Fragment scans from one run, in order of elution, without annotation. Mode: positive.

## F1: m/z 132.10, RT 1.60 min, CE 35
131.65 | 100

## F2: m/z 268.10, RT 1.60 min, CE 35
226.74 | 100

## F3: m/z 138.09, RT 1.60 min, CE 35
137.59 | 100

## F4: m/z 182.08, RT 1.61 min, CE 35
181.61 | 100

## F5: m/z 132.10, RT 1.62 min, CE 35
131.62 | 100

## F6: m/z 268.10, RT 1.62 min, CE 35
136.83 | 100 / 250.94 | 74

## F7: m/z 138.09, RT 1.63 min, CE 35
137.60 | 100

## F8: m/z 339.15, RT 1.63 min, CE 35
338.72 | 100

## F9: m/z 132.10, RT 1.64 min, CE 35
131.57 | 100

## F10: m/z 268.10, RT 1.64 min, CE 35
250.00 | 100

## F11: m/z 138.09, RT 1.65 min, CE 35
137.58 | 100

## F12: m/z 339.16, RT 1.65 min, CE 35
338.74 | 100

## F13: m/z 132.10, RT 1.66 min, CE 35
131.60 | 100

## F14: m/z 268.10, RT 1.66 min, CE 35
250.92 | 100 / 249.83 | 26

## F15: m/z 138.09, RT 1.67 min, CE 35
137.60 | 100

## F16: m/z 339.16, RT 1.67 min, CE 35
338.67 | 100

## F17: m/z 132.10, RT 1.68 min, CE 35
131.74 | 100

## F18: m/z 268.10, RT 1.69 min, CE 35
169.85 | 100 / 250.17 | 99 / 232.73 | 68

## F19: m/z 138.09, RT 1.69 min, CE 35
137.70 | 100

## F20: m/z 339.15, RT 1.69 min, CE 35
338.68 | 100

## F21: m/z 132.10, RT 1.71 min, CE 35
131.63 | 100

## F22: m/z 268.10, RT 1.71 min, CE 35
267.73 | 100

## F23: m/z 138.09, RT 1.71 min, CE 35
137.71 | 100

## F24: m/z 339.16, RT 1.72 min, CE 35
320.65 | 100

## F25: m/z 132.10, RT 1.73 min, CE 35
131.74 | 100

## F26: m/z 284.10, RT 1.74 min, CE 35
151.68 | 100 / 265.96 | 4

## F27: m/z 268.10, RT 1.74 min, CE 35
250.89 | 100 / 250.16 | 88 / 104.85 | 42 / 123.01 | 20 / 161.81 | 4

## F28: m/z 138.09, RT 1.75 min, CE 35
137.57 | 100 / 138.55 | 4

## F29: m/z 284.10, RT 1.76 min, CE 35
151.69 | 100

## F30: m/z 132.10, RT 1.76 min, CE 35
131.61 | 100

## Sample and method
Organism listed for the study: Solanum lycopersicum
MS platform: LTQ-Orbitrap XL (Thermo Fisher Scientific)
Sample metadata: dev stage: stage 1 fruit; cultivar: Micro-Tom; tissue: fruit; organism: Solanum lycopersicum; ecotype: Micro-Tom
Data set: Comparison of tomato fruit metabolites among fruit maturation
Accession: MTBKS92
